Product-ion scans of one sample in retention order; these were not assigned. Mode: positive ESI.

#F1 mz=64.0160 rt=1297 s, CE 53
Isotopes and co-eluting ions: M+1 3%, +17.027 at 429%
51.3733 (int. 50), 57.8381 (int. 73), 64.0184 (int. 100)

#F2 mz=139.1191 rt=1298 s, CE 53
92.1104 (int. 100), 110.8422 (int. 31), 121.0396 (int. 51)

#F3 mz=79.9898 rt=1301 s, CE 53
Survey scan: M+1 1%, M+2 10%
50.7544 (int. 91), 53.7749 (int. 77), 61.8313 (int. 100)

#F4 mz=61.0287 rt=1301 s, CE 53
60.9542 (int. 16), 61.0287 (int. 68), 61.0399 (int. 98), 61.0780 (int. 16)
61.0845 (int. 100)

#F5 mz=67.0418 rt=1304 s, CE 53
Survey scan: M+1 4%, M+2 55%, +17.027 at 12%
58.8771 (int. 78), 60.1471 (int. 100), 63.7473 (int. 73)

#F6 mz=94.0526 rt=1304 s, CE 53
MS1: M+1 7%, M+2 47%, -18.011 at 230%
52.0185 (int. 54), 56.4222 (int. 43), 74.6192 (int. 48), 92.0020 (int. 100)

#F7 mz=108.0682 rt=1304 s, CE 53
63.0000 (int. 100), 72.0807 (int. 39)

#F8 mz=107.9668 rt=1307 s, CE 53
58.0343 (int. 31), 62.9999 (int. 100), 76.8727 (int. 35), 79.9286 (int. 31)

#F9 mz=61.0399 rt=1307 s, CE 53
61.0287 (int. 56), 61.0399 (int. 100), 61.0846 (int. 99)

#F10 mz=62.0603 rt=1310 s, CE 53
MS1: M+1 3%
51.0894 (int. 7), 62.0604 (int. 100)

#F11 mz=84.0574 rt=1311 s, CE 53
51.9460 (int. 34), 56.0498 (int. 100)

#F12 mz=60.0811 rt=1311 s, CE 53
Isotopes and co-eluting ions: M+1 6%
60.0448 (int. 7), 60.0559 (int. 2), 60.0811 (int. 100)

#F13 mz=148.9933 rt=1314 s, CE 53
51.5774 (int. 80), 54.6503 (int. 81), 56.6906 (int. 71), 60.7054 (int. 79)
68.6760 (int. 72), 70.7557 (int. 75), 73.3132 (int. 81), 94.9205 (int. 80)
107.9665 (int. 100), 119.4777 (int. 79)

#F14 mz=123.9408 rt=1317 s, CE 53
59.0681 (int. 33), 77.0913 (int. 100), 83.0601 (int. 32)

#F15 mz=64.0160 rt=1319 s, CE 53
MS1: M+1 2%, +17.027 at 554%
56.2689 (int. 48), 64.0186 (int. 100)

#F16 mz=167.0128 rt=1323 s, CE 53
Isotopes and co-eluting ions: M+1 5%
104.0575 (int. 31), 121.0848 (int. 100), 121.0918 (int. 19), 160.0286 (int. 22)

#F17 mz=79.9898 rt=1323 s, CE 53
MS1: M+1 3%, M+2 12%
54.9053 (int. 90), 58.8943 (int. 100), 69.9380 (int. 99), 72.5641 (int. 100)

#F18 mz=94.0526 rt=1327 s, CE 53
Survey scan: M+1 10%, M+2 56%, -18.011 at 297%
50.8324 (int. 84), 51.4071 (int. 70), 52.0188 (int. 71), 52.4915 (int. 74)
56.1368 (int. 84), 72.4386 (int. 100), 83.5293 (int. 83)

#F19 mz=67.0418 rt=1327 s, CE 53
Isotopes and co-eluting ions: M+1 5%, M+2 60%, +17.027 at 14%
66.0341 (int. 73), 67.0293 (int. 100), 67.0374 (int. 16), 67.0417 (int. 14)

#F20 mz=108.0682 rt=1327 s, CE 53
62.9998 (int. 100), 79.7289 (int. 53), 95.5698 (int. 44), 97.5661 (int. 54)
99.3410 (int. 43)

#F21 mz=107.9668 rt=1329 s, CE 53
51.4732 (int. 25), 55.6961 (int. 33), 62.9999 (int. 100), 101.3711 (int. 28)

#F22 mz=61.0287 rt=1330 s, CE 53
60.5588 (int. 11), 61.0286 (int. 61), 61.0398 (int. 100), 61.0844 (int. 70)

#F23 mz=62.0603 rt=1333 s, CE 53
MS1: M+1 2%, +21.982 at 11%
50.7319 (int. 10), 51.0093 (int. 9), 54.8214 (int. 9), 62.0603 (int. 100)

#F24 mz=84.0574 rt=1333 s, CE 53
56.0499 (int. 100), 75.8959 (int. 51)

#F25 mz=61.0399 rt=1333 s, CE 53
53.6650 (int. 12), 61.0399 (int. 100)

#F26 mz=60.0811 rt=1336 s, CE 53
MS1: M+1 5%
55.0313 (int. 1), 60.0811 (int. 100)

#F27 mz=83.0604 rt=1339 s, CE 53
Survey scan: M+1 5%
52.8398 (int. 13), 83.0606 (int. 100)

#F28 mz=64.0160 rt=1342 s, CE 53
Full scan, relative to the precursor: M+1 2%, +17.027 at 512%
57.3599 (int. 49), 61.6905 (int. 66), 64.0185 (int. 100)

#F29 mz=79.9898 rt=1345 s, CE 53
53.3241 (int. 73), 53.4118 (int. 83), 54.8472 (int. 96), 56.9107 (int. 76)
62.2488 (int. 100)

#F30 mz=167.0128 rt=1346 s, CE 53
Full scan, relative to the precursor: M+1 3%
55.3197 (int. 13), 56.1443 (int. 13), 65.1826 (int. 17), 74.9727 (int. 14)
88.3602 (int. 14), 104.0575 (int. 26), 119.4623 (int. 16), 121.0843 (int. 100)

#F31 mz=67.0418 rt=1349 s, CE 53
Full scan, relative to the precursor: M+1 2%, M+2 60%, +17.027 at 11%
56.0538 (int. 99), 64.3464 (int. 100)

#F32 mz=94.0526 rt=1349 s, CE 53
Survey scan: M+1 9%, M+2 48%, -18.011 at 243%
63.9277 (int. 84), 69.8902 (int. 83), 77.8771 (int. 100)

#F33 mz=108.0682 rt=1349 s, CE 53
62.9998 (int. 100), 79.2632 (int. 39), 96.4680 (int. 32)

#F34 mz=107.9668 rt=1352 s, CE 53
62.9998 (int. 100), 68.7602 (int. 23), 70.8750 (int. 23), 72.7656 (int. 22)
86.7105 (int. 24), 93.6144 (int. 23)

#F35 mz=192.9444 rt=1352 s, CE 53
50.3801 (int. 43), 53.7548 (int. 42), 55.1565 (int. 43), 55.4140 (int. 39)
59.1906 (int. 46), 71.9037 (int. 45), 75.3772 (int. 53), 81.7215 (int. 43)
92.0042 (int. 100), 101.3779 (int. 45), 115.3121 (int. 46), 120.7463 (int. 46)
146.0777 (int. 51), 162.3894 (int. 49)

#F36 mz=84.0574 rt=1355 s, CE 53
56.0498 (int. 100), 59.0890 (int. 30), 84.0556 (int. 56)

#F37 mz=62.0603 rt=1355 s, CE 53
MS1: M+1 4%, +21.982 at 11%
50.3274 (int. 10), 57.1562 (int. 9), 59.3986 (int. 9), 59.6434 (int. 9)
62.0603 (int. 100)

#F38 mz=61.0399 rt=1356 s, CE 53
61.0287 (int. 66), 61.0373 (int. 16), 61.0399 (int. 100), 61.0845 (int. 80)
61.0871 (int. 16)

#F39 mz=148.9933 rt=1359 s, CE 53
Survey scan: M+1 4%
56.4689 (int. 86), 69.5743 (int. 100), 81.5095 (int. 97), 86.7129 (int. 100)

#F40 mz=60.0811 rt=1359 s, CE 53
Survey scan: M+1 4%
60.0447 (int. 5), 60.0559 (int. 3), 60.0811 (int. 100)

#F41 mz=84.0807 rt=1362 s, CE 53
56.0498 (int. 31), 84.0808 (int. 100)

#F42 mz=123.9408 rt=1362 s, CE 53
59.0680 (int. 53), 75.8885 (int. 34), 77.0912 (int. 100)

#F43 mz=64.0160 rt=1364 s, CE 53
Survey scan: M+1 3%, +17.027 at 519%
64.0185 (int. 100)

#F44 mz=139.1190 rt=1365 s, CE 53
67.0205 (int. 26), 68.9035 (int. 28), 77.9294 (int. 32), 92.1103 (int. 100)

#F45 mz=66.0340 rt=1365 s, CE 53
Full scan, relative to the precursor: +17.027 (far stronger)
50.2730 (int. 4), 52.3373 (int. 4), 66.0340 (int. 100)

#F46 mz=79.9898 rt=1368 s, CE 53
51.4733 (int. 80), 53.0219 (int. 100), 53.1615 (int. 77), 55.8038 (int. 81)
62.4251 (int. 75)

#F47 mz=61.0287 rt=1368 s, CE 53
56.5220 (int. 18), 61.0286 (int. 100)

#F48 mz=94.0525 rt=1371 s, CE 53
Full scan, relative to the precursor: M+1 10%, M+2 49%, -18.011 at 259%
73.2402 (int. 93), 75.5779 (int. 85), 80.8722 (int. 95), 81.2705 (int. 100)

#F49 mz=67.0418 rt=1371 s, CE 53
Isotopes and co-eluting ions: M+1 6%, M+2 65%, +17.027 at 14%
66.0340 (int. 68), 67.0293 (int. 100)

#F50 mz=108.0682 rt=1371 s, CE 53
61.9558 (int. 31), 62.9998 (int. 100)

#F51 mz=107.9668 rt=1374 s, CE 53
51.7543 (int. 24), 52.6147 (int. 25), 52.6520 (int. 27), 62.9998 (int. 100)
73.1119 (int. 32), 74.5526 (int. 26)

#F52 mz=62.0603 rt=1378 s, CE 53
55.6238 (int. 10), 62.0603 (int. 100)

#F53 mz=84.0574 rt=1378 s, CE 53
50.9770 (int. 38), 56.0499 (int. 100)

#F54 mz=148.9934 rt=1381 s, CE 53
50.0149 (int. 88), 67.3545 (int. 96), 71.4299 (int. 90), 92.0047 (int. 88)
103.3599 (int. 100), 138.2475 (int. 100)

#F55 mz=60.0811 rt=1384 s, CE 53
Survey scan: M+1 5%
60.0448 (int. 6), 60.0560 (int. 2), 60.0811 (int. 100)

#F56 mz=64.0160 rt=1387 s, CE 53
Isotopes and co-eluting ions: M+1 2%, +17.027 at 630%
53.2455 (int. 62), 64.0185 (int. 100)

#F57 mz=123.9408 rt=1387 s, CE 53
77.0913 (int. 100), 104.9519 (int. 33), 109.0526 (int. 48)

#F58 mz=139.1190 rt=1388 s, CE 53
92.0014 (int. 42), 92.1105 (int. 100), 121.0402 (int. 51)

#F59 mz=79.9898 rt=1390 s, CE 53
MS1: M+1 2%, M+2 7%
58.6190 (int. 100)

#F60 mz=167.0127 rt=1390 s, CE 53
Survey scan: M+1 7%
55.4578 (int. 20), 67.1749 (int. 24), 74.3701 (int. 26), 104.0574 (int. 56)
116.1788 (int. 29), 121.0846 (int. 100), 125.3616 (int. 26), 126.0215 (int. 28)

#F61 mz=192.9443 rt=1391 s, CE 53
53.6641 (int. 19), 74.0052 (int. 22), 92.0028 (int. 100), 149.9078 (int. 24)

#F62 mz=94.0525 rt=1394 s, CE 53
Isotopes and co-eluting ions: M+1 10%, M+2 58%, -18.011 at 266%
59.8318 (int. 87), 63.3361 (int. 88), 83.0362 (int. 91), 83.0543 (int. 100)

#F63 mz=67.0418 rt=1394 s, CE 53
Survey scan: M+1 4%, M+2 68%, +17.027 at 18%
57.5767 (int. 70), 63.6812 (int. 70), 67.0420 (int. 100)

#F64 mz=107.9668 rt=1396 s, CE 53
62.9998 (int. 100), 88.0425 (int. 36), 92.0014 (int. 36)

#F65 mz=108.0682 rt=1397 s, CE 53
53.9080 (int. 26), 63.0001 (int. 100), 82.0742 (int. 30)

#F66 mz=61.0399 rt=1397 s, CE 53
51.2524 (int. 13), 61.0399 (int. 100)

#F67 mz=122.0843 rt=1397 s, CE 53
75.0756 (int. 100), 80.9477 (int. 10), 105.0698 (int. 62), 122.0851 (int. 17)

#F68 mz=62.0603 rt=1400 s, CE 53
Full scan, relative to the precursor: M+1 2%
52.5720 (int. 9), 62.0604 (int. 100)

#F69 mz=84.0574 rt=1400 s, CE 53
56.0500 (int. 100), 57.0698 (int. 50), 69.0021 (int. 61)

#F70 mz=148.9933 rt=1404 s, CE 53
50.7935 (int. 50), 52.4138 (int. 59), 52.4676 (int. 70), 52.5316 (int. 56)
53.5387 (int. 62), 85.7904 (int. 56), 86.7180 (int. 55), 92.3287 (int. 53)
107.9670 (int. 100), 135.5079 (int. 78)

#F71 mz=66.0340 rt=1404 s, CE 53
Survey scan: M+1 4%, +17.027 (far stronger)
53.8978 (int. 3), 54.0664 (int. 3), 62.7691 (int. 4), 63.6869 (int. 5)
66.0341 (int. 100)

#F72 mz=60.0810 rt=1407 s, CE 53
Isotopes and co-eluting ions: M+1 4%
60.0447 (int. 5), 60.0560 (int. 2), 60.0811 (int. 100)

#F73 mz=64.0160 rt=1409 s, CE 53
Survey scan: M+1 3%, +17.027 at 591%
51.5488 (int. 59), 57.4026 (int. 61), 60.5647 (int. 78), 64.0184 (int. 100)

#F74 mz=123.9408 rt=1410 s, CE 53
53.0050 (int. 35), 56.0816 (int. 26), 77.0914 (int. 100), 83.0608 (int. 35)

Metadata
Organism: Mus musculus
Instrument: Thermo Q Exactive Orbitrap
Material: duodenum intestinal content
Dose: 3 µg per mouse
Time: 4 h after injection
Treatment: intracerebroventricular leptin
Run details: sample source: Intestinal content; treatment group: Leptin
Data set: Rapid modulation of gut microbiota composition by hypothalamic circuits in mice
